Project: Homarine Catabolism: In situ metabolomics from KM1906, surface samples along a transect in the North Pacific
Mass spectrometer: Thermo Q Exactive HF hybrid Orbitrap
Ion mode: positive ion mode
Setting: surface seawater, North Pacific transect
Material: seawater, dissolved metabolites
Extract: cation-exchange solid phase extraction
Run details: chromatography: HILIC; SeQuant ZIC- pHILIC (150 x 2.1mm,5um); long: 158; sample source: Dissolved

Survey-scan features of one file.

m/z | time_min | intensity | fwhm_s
381.880 | 20.41 | 1.6e4 | 38
453.881 | 20.41 | 1.5e4 | 14
421.873 | 20.43 | 1.7e4 | 27
340.883 | 20.44 | 1.9e4 | 77
200.968 | 20.44 | 1.9e4 | 219
86.097 | 20.44 | 1.9e4 | 17
480.859 | 20.44 | 1.7e4 | 7
231.159 | 20.44 | 1.7e4 | 42
214.180 | 20.44 | 1.5e4 | 7
70.041 | 20.46 | 2.4e4 | 7
198.944 | 20.46 | 1.9e4 | 89
113.046 | 20.46 | 1.7e4 | 15
135.067 | 20.47 | 2.1e4 | 17
144.081 | 20.47 | 2.0e4 | 24
97.051 | 20.47 | 1.9e4 | 31
108.045 | 20.47 | 1.8e4 | 18
120.056 | 20.50 | 3.9e4 | 21
323.910 | 20.50 | 1.6e4 | 33
265.177 | 20.50 | 1.6e4 | 8
316.955 | 20.50 | 1.6e4 | 6
159.022 | 20.52 | 2.4e4 | 19
136.076 | 20.53 | 1.8e4 | 143
252.929 | 20.53 | 1.5e4 | 19
180.940 | 20.55 | 1.8e4 | 23
81.070 | 20.55 | 1.7e4 | 33
77.039 | 20.56 | 5.3e4 | 55
333.056 | 20.56 | 2.2e4 | 71
233.122 | 20.56 | 1.9e4 | 43
226.904 | 20.56 | 1.7e4 | 23
84.081 | 20.56 | 1.5e4 | 10
108.056 | 20.56 | 1.5e4 | 26
209.154 | 20.56 | 1.5e4 | 19
124.041 | 20.58 | 2.1e4 | 23
229.199 | 20.58 | 1.6e4 | 20
380.859 | 20.60 | 2.3e4 | 9
165.091 | 20.60 | 1.6e4 | 28
236.898 | 20.60 | 1.5e4 | 37
311.945 | 20.61 | 1.8e4 | 72
72.045 | 20.61 | 1.7e4 | 23
157.086 | 20.61 | 1.7e4 | 13
210.930 | 20.61 | 1.5e4 | 13
211.062 | 20.63 | 2.0e4 | 7
212.165 | 20.63 | 1.6e4 | 43
182.165 | 20.63 | 1.6e4 | 37
125.090 | 20.63 | 1.5e4 | 85
412.889 | 20.63 | 1.5e4 | 14
99.067 | 20.64 | 1.7e4 | 52
336.326 | 20.64 | 1.6e4 | 46
179.064 | 20.64 | 1.5e4 | 24
232.114 | 20.66 | 2.2e4 | 50
136.062 | 20.66 | 2.0e4 | 75
213.279 | 20.66 | 1.8e4 | 30
239.932 | 20.66 | 1.6e4 | 7
213.077 | 20.67 | 2.0e4 | 21
316.189 | 20.67 | 1.8e4 | 74
195.122 | 20.67 | 1.8e4 | 7
125.060 | 20.67 | 1.6e4 | 23
173.081 | 20.70 | 1.8e4 | 110
124.041 | 20.72 | 1.9e4 | 20
227.263 | 20.72 | 1.8e4 | 26
373.946 | 20.72 | 1.8e4 | 52
302.882 | 20.75 | 1.7e4 | 26
125.082 | 20.75 | 1.6e4 | 20
218.984 | 20.77 | 2.1e4 | 140
258.916 | 20.77 | 1.7e4 | 25
398.913 | 20.78 | 2.2e4 | 24
356.280 | 20.78 | 1.4e4 | 5
104.107 | 20.80 | 1.6e4 | 35
228.105 | 20.81 | 1.8e4 | 10
129.066 | 20.81 | 1.8e4 | 7
164.971 | 20.81 | 1.8e4 | 22
300.928 | 20.83 | 1.5e4 | 18
323.910 | 20.84 | 1.9e4 | 28
156.077 | 20.84 | 1.7e4 | 17
552.871 | 20.86 | 1.7e4 | 17
226.904 | 20.86 | 1.7e4 | 6
506.853 | 20.87 | 1.8e4 | 46
379.901 | 20.87 | 1.5e4 | 14
119.086 | 20.89 | 1.9e4 | 24
240.142 | 20.89 | 1.7e4 | 15
273.960 | 20.89 | 1.6e4 | 65
317.943 | 20.89 | 1.5e4 | 9
233.968 | 20.89 | 1.5e4 | 16
100.025 | 20.91 | 2.0e4 | 22
101.080 | 20.91 | 1.7e4 | 21
111.039 | 20.91 | 1.6e4 | 19
358.919 | 20.91 | 1.5e4 | 39
159.149 | 20.91 | 1.4e4 | 22
412.889 | 20.92 | 1.8e4 | 57
381.881 | 20.94 | 1.7e4 | 21
492.324 | 20.98 | 1.9e4 | 39
214.905 | 20.98 | 1.7e4 | 54
421.873 | 20.98 | 1.5e4 | 28
67.042 | 20.98 | 1.5e4 | 19
72.045 | 21.00 | 2.0e4 | 34
124.041 | 21.01 | 2.5e4 | 21
120.024 | 21.01 | 1.9e4 | 27
143.154 | 21.01 | 1.9e4 | 169
133.101 | 21.03 | 1.6e4 | 72
100.051 | 21.05 | 2.2e4 | 39
353.906 | 21.05 | 1.7e4 | 26
198.950 | 21.05 | 1.7e4 | 7
456.883 | 21.06 | 1.7e4 | 83
89.060 | 21.08 | 2.0e4 | 100
214.984 | 21.09 | 1.6e4 | 24
506.852 | 21.09 | 1.6e4 | 4
173.081 | 21.09 | 1.6e4 | 8
230.140 | 21.09 | 1.6e4 | 24
266.915 | 21.09 | 1.5e4 | 15
209.154 | 21.11 | 1.6e4 | 45
259.916 | 21.14 | 2.0e4 | 27
124.041 | 21.14 | 1.9e4 | 24
125.082 | 21.14 | 1.6e4 | 27
265.177 | 21.14 | 1.5e4 | 41
420.332 | 21.15 | 1.8e4 | 52
227.265 | 21.15 | 1.8e4 | 17
234.116 | 21.15 | 1.7e4 | 34
312.041 | 21.15 | 1.6e4 | 17
125.091 | 21.15 | 1.6e4 | 22
195.122 | 21.15 | 1.5e4 | 41
181.939 | 21.17 | 3.0e4 | 17
336.859 | 21.17 | 2.2e4 | 44
70.041 | 21.17 | 1.6e4 | 19
300.928 | 21.17 | 1.6e4 | 7
299.943 | 21.17 | 1.5e4 | 25
279.915 | 21.17 | 1.4e4 | 7
111.039 | 21.19 | 1.5e4 | 9
108.045 | 21.20 | 1.6e4 | 12
217.180 | 21.22 | 1.7e4 | 22
135.117 | 21.22 | 1.7e4 | 15
166.050 | 21.22 | 1.7e4 | 13
150.128 | 21.23 | 1.8e4 | 24
475.893 | 21.23 | 1.7e4 | 49
404.859 | 21.23 | 1.6e4 | 6
143.011 | 21.25 | 1.7e4 | 49
166.065 | 21.26 | 1.8e4 | 48
229.199 | 21.26 | 1.5e4 | 22
362.928 | 21.28 | 1.4e4 | 10
414.836 | 21.29 | 1.6e4 | 21
158.118 | 21.29 | 1.6e4 | 35
182.165 | 21.29 | 1.5e4 | 7
126.092 | 21.34 | 1.5e4 | 36
353.906 | 21.37 | 1.7e4 | 14
113.096 | 21.37 | 1.5e4 | 51
124.042 | 21.39 | 1.6e4 | 26
182.165 | 21.42 | 1.5e4 | 18
231.159 | 21.42 | 1.5e4 | 15
274.994 | 21.43 | 1.9e4 | 25
552.871 | 21.45 | 1.8e4 | 29
233.123 | 21.45 | 1.7e4 | 16
198.944 | 21.48 | 1.7e4 | 10
138.091 | 21.48 | 1.7e4 | 65
102.034 | 21.48 | 1.5e4 | 21
240.142 | 21.48 | 1.5e4 | 19
226.904 | 21.50 | 2.1e4 | 33
453.881 | 21.50 | 1.8e4 | 21
381.881 | 21.50 | 1.8e4 | 9
209.154 | 21.50 | 1.5e4 | 7
124.041 | 21.51 | 2.4e4 | 25
370.982 | 21.51 | 1.9e4 | 30
232.114 | 21.51 | 1.8e4 | 8
179.011 | 21.51 | 1.5e4 | 19
164.971 | 21.51 | 1.5e4 | 6
84.045 | 21.53 | 1.6e4 | 9
214.255 | 21.54 | 1.6e4 | 10
159.022 | 21.62 | 3.8e4 | 12
506.853 | 21.62 | 2.0e4 | 38
136.076 | 21.62 | 2.0e4 | 52
130.933 | 21.62 | 1.5e4 | 8
107.061 | 21.64 | 2.6e4 | 7
212.165 | 21.64 | 2.2e4 | 31
97.051 | 21.64 | 2.0e4 | 19
127.087 | 21.64 | 2.0e4 | 91
178.123 | 21.64 | 1.7e4 | 38
165.068 | 21.64 | 1.6e4 | 6
178.903 | 21.64 | 1.5e4 | 10
129.066 | 21.64 | 1.4e4 | 9
182.027 | 21.65 | 1.5e4 | 25
125.091 | 21.65 | 1.5e4 | 9
226.904 | 21.67 | 2.0e4 | 22
173.081 | 21.67 | 1.9e4 | 32
399.028 | 21.67 | 1.8e4 | 40
188.942 | 21.67 | 1.6e4 | 10
166.065 | 21.67 | 1.6e4 | 17
212.212 | 21.67 | 1.5e4 | 19
447.347 | 21.67 | 1.5e4 | 27
102.055 | 21.67 | 1.5e4 | 15
227.201 | 21.71 | 1.5e4 | 16
170.118 | 21.71 | 1.5e4 | 11
261.121 | 21.73 | 1.7e4 | 13
323.910 | 21.73 | 1.6e4 | 23
119.062 | 21.74 | 1.6e4 | 11
179.064 | 21.74 | 1.6e4 | 26
496.871 | 21.76 | 2.5e4 | 9
279.903 | 21.76 | 2.2e4 | 68
255.116 | 21.76 | 1.8e4 | 12
211.170 | 21.76 | 1.7e4 | 19
125.060 | 21.76 | 1.5e4 | 48
336.326 | 21.76 | 1.5e4 | 10
280.162 | 21.76 | 1.5e4 | 6
316.188 | 21.79 | 2.3e4 | 57
249.185 | 21.79 | 2.1e4 | 18
373.946 | 21.79 | 1.8e4 | 17
108.045 | 21.81 | 2.0e4 | 19
156.991 | 21.81 | 2.0e4 | 9
158.118 | 21.81 | 1.5e4 | 5
130.061 | 21.82 | 2.2e4 | 93
211.062 | 21.82 | 1.8e4 | 39
256.984 | 21.84 | 2.0e4 | 25
130.958 | 21.85 | 2.4e4 | 33
280.911 | 21.85 | 1.8e4 | 38
230.140 | 21.87 | 1.6e4 | 19
274.994 | 21.93 | 1.8e4 | 8
299.943 | 21.93 | 1.6e4 | 8
343.896 | 21.93 | 1.5e4 | 7
